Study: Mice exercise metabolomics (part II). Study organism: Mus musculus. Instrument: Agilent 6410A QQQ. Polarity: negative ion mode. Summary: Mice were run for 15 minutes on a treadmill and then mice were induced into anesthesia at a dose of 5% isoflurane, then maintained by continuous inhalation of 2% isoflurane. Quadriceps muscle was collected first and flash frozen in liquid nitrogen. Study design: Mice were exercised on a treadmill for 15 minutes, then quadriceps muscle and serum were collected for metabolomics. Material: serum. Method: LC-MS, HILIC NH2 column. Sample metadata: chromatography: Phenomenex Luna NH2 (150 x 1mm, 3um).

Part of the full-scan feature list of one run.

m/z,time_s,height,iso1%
199.170,10,9.2e2,-
174.955,10,7.5e2,-
121.030,11,9.9e2,-
199.806,11,8.2e2,-
194.907,12,1.5e3,-
255.824,14,8.2e2,-
248.044,18,1.9e3,-
286.105,18,9.4e2,-
314.909,18,7.6e2,-
253.018,19,7.0e2,-
230.989,20,1.2e3,-
275.108,21,9.3e2,-
280.986,22,8.6e2,-
234.925,24,9.5e2,-
261.134,24,9.4e2,-
331.110,24,7.0e2,-
121.031,26,1.2e3,-
330.979,26,8.9e2,-
195.037,26,7.1e2,-
233.001,29,1.4e3,-
329.094,29,1.1e3,-
180.991,30,1.0e3,-
329.098,30,9.3e2,-
174.957,30,8.3e2,-
487.301,30,6.9e2,-
326.033,31,9.6e2,-
233.928,32,9.4e2,-
250.042,32,8.3e2,-
235.181,32,8.1e2,-
130.994,34,1.2e3,-
312.909,36,1.4e3,-
330.973,36,7.7e2,-
330.081,38,8.3e2,-
162.842,39,8.6e2,-
176.985,39,7.7e2,-
341.031,39,7.5e2,-
192.069,39,7.1e2,-
199.172,40,1.2e3,-
233.925,41,8.3e2,-
265.032,41,7.7e2,-
280.993,41,7.0e2,-
233.045,42,8.9e2,-
250.040,43,7.4e2,-
235.181,44,8.5e2,-
281.253,47,8.0e2,-
261.130,49,8.5e2,-
968.012,49,7.9e2,-
262.067,49,7.7e2,-
280.986,51,9.3e2,-
233.001,52,1.5e3,-
211.065,52,1.0e3,-
209.936,52,9.6e2,-
330.978,52,9.5e2,-
174.957,53,7.7e2,-
326.030,54,1.3e3,-
198.954,54,6.9e2,-
330.921,55,1.5e3,-
345.092,56,1.1e3,-
330.973,56,8.8e2,-
275.109,57,8.5e2,-
253.018,57,7.5e2,-
177.042,58,1.3e3,-
267.026,59,7.3e2,-
241.218,60,1.1e3,-
327.020,61,9.1e2,-
271.088,62,1.7e3,-
234.003,62,1.0e3,-
94.927,64,7.2e2,-
345.097,65,1.1e3,-
341.034,65,7.5e2,-
195.039,65,7.2e2,-
275.111,66,8.0e2,-
316.068,67,7.4e2,-
130.994,68,1.3e3,-
330.079,68,7.7e2,-
744.956,68,7.4e2,-
325.018,70,1.5e3,-
241.218,71,1.2e3,-
250.043,72,7.3e2,-
170.833,72,7.2e2,-
331.103,73,9.4e2,-
234.003,73,8.0e2,-
233.926,73,7.5e2,-
330.083,73,7.2e2,-
261.136,74,8.0e2,-
233.003,75,1.1e3,-
280.991,76,8.7e2,-
160.845,76,7.8e2,-
329.098,77,8.5e2,-
261.133,77,8.2e2,-
265.037,77,7.3e2,-
230.989,78,8.6e2,-
265.148,80,9.1e2,-
161.845,80,7.2e2,-
329.093,81,1.0e3,-
194.909,82,1.7e3,-
280.985,82,1.1e3,-
345.091,82,1.1e3,-
253.021,82,7.0e2,-
209.071,84,1.3e3,-
